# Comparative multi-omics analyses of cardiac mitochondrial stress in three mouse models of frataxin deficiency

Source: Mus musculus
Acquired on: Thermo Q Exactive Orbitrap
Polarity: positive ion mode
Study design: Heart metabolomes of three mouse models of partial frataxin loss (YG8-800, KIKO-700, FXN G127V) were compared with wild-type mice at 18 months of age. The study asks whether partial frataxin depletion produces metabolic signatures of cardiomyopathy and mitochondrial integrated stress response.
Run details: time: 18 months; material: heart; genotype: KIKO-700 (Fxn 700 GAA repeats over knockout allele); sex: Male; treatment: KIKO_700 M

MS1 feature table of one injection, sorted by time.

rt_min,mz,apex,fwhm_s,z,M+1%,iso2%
15.75,340.190,3.5e4,17,-,-,-
15.77,129.102,2.2e5,28,-,-,-
15.77,147.119,1.1e5,19,-,-,-
15.77,267.072,5.6e4,23,-,-,-
15.77,293.218,5.6e4,15,-,-,-
15.77,147.105,4.5e4,26,-,-,-
15.77,324.064,4.3e4,26,-,-,-
15.77,387.031,4.0e4,27,-,-,-
15.77,267.063,2.8e4,27,-,-,-
15.77,415.153,2.7e4,13,-,-,-
15.79,84.081,1.8e5,31,-,-,-
15.79,102.091,1.1e5,46,-,-,-
15.79,315.188,3.8e4,17,-,-,-
15.79,107.070,3.2e4,327,-,-,-
15.82,289.054,1.2e5,27,-,-,-
15.82,148.110,1.1e5,20,-,-,-
15.82,327.080,9.4e4,26,-,-,-
15.82,291.113,9.0e4,26,-,-,-
15.82,229.103,7.9e4,24,-,-,-
15.82,251.085,5.4e4,27,-,-,-
15.82,245.081,5.4e4,26,-,-,-
15.82,329.069,4.5e4,26,-,-,-
15.82,365.036,3.9e4,27,-,-,-
15.82,331.166,3.8e4,16,-,-,-
15.82,359.165,3.8e4,17,-,-,-
15.82,429.143,3.1e4,16,-,-,-
15.82,267.113,3.0e4,23,-,-,-
15.84,358.201,3.4e5,17,1,15,-
15.84,234.077,1.8e5,170,-,-,-
15.84,311.036,6.7e4,26,-,-,-
15.86,147.108,7.8e4,7,-,-,-
15.86,163.050,4.2e4,312,-,-,-
15.86,249.103,3.6e4,24,-,-,-
15.88,598.069,4.1e4,19,-,-,-
15.95,128.071,2.4e5,59,-,-,-
16.00,145.134,3.0e4,344,-,-,-
16.02,140.002,9.1e4,275,-,-,-
16.11,175.109,3.6e4,12,-,-,-
16.13,175.110,7.7e4,31,-,-,-
16.13,133.076,3.1e4,32,-,-,-
16.13,124.051,2.7e4,307,-,-,-
16.18,222.001,4.4e4,144,-,-,-
16.20,182.032,7.4e4,250,-,-,-
16.20,178.050,3.5e4,336,-,-,-
16.20,70.065,3.4e4,39,-,-,-
16.22,295.069,3.3e4,26,-,-,-
16.24,317.060,1.0e5,26,-,-,-
16.24,349.231,4.4e4,16,-,-,-
16.27,179.090,5.2e4,23,-,-,-
16.27,158.165,4.5e4,119,-,-,-
16.27,319.120,4.1e4,23,-,-,-
16.27,339.042,2.8e4,24,-,-,-
16.29,127.098,3.6e5,27,-,-,-
16.29,109.076,6.2e4,360,-,-,-
16.29,314.114,4.9e4,23,-,-,-
16.29,129.114,4.4e4,23,-,-,-
16.29,371.213,3.8e4,17,-,-,-
16.29,173.104,3.7e4,23,-,-,-
16.31,219.083,2.7e5,23,1,7,-
16.31,295.078,1.2e5,26,-,-,-
16.31,386.207,8.3e4,26,-,-,-
16.31,355.086,6.9e4,23,-,-,-
16.31,211.097,4.5e4,237,-,-,-
16.31,239.128,2.8e4,318,-,-,-
16.33,176.117,2.8e5,27,-,-,-
16.33,158.093,2.3e5,24,1,7,-
16.33,175.113,1.2e5,23,-,-,-
16.33,190.050,4.1e4,128,-,-,-
16.33,191.082,3.0e4,337,-,-,-
16.33,170.081,2.9e4,306,-,-,-
16.38,193.144,3.5e4,355,-,-,-
16.38,257.109,3.0e4,23,-,-,-
16.42,152.082,6.7e4,380,-,-,-
16.42,208.075,3.8e4,255,-,-,-
16.42,150.092,3.6e4,352,-,-,-
16.42,165.102,3.2e4,149,-,-,-
16.44,162.113,2.4e5,7,-,-,-
16.44,195.123,7.8e4,378,-,-,-
16.44,229.155,7.3e4,5,-,-,-
16.44,168.123,6.8e4,295,-,-,-
16.44,162.055,5.2e4,308,-,-,-
16.44,180.066,4.1e4,318,-,-,-
16.44,179.082,3.3e4,321,-,-,-
16.44,148.039,3.2e4,246,-,-,-
16.47,125.071,2.7e5,510,-,-,-
16.47,152.071,1.4e5,367,-,-,-
16.47,151.050,2.8e4,294,-,-,-
16.56,178.087,3.0e4,297,-,-,-
16.56,118.090,3.0e4,46,-,-,-
16.60,124.076,7.2e4,359,-,-,-
16.60,189.135,6.9e4,29,-,-,-
16.63,225.072,9.0e4,257,-,-,-
16.63,199.039,4.5e4,257,-,-,-
16.63,264.012,4.4e4,143,-,-,-
16.63,146.060,3.1e4,314,-,-,-
16.65,259.961,5.6e4,97,-,-,-
16.67,185.022,2.8e4,244,-,-,-
16.69,200.023,9.5e4,248,-,-,-
16.69,198.001,3.7e4,101,-,-,-
16.81,133.076,2.8e4,15,-,-,-
16.83,140.071,4.7e4,366,-,-,-
16.83,220.926,3.3e4,72,-,-,-
16.83,297.917,2.7e4,69,-,-,-
16.88,183.062,3.9e4,255,-,-,-
16.90,275.978,5.5e4,95,-,-,-
16.92,90.091,1.4e5,361,-,-,-
16.97,185.050,3.5e4,143,-,-,-
16.97,240.925,3.1e4,95,-,-,-
16.97,133.076,2.8e4,12,-,-,-
16.97,180.102,2.7e4,295,-,-,-
16.99,243.983,2.7e4,94,-,-,-
17.01,293.989,3.9e4,94,-,-,-
17.01,307.019,3.0e4,97,-,-,-
17.04,203.061,1.0e5,148,-,-,-
17.04,228.064,3.2e4,145,-,-,-
17.06,166.052,4.3e4,104,-,-,-
17.06,339.971,4.1e4,88,-,-,-
17.06,351.938,3.0e4,78,-,-,-
17.08,454.870,3.6e4,76,-,-,-
17.15,245.072,3.0e4,141,-,-,-
17.17,240.012,4.4e4,103,-,-,-
17.20,133.076,2.7e4,15,-,-,-
17.26,126.091,2.8e4,322,-,-,-
17.29,138.092,4.2e4,376,-,-,-
17.29,127.062,2.8e4,19,-,-,-
17.31,122.060,4.4e4,326,-,-,-
17.31,174.113,3.0e4,295,-,-,-
17.33,146.165,1.6e5,45,-,-,-
17.33,151.097,1.4e5,413,-,-,-
17.33,180.160,1.3e5,340,-,-,-
17.33,150.055,1.1e5,384,-,-,-
17.33,155.082,6.9e4,176,-,-,-
17.33,164.071,6.9e4,367,-,-,-
17.33,147.056,4.5e4,355,-,-,-
17.33,150.078,3.2e4,322,-,-,-
17.35,227.061,3.4e5,183,-,-,-
17.35,100.076,2.1e5,419,-,-,-
17.35,215.223,1.1e5,115,1,14,-
17.35,139.087,7.1e4,360,-,-,-
17.35,154.086,3.9e4,351,-,-,-
17.35,141.102,2.9e4,328,-,-,-
17.38,113.107,3.6e5,386,-,-,-
17.38,102.128,3.4e5,425,-,-,-
17.38,88.112,3.4e5,453,-,-,-
17.38,124.040,2.3e5,323,-,-,-
17.38,96.044,1.9e5,300,-,-,-
17.38,88.076,1.4e5,372,-,-,-
17.38,169.098,4.7e4,86,-,-,-
17.38,108.081,3.8e4,318,-,-,-
17.38,177.066,3.7e4,355,-,-,-
17.38,144.048,3.6e4,323,-,-,-
17.38,110.071,3.0e4,298,-,-,-
17.38,147.092,2.9e4,295,-,-,-
17.40,162.113,3.3e5,5,-,-,-
17.40,126.022,2.2e5,5,-,-,-
17.40,204.123,1.3e5,8,-,-,-
17.40,229.155,6.0e4,10,-,-,-
17.40,160.133,5.4e4,12,-,-,-
17.40,169.986,5.1e4,4,-,-,-
17.42,186.034,3.5e5,163,1,7,-
17.42,164.930,3.5e5,44,-,-,-
17.42,222.005,1.3e5,92,-,-,-
17.42,262.983,9.2e4,52,-,-,-
17.42,298.945,8.7e4,75,-,-,-
17.42,206.028,5.5e4,74,-,-,-
17.42,166.052,3.5e4,19,-,-,-
17.42,182.982,3.4e4,26,-,-,-
17.45,116.144,4.6e4,411,-,-,-
17.45,107.967,4.5e4,48,-,-,-
17.45,329.006,4.3e4,95,-,-,-
17.45,296.926,3.6e4,45,-,-,-
17.45,344.985,2.8e4,19,-,-,-
17.47,142.948,3.6e5,74,-,-,-
17.47,104.992,1.3e5,31,-,-,-
17.47,204.045,6.3e4,144,-,-,-
17.47,186.996,5.6e4,25,-,-,-
17.47,374.904,4.8e4,59,-,-,-
17.47,186.912,4.6e4,30,-,-,-
17.47,146.019,3.8e4,38,-,-,-
17.49,183.975,1.1e5,103,-,-,-
17.49,247.004,6.3e4,59,-,-,-
17.49,162.034,5.9e4,133,-,-,-
17.49,203.223,4.9e4,40,-,-,-
17.49,204.923,4.8e4,23,-,-,-
17.49,338.937,3.8e4,42,-,-,-
17.49,234.918,3.3e4,18,-,-,-
17.49,134.060,3.0e4,192,-,-,-
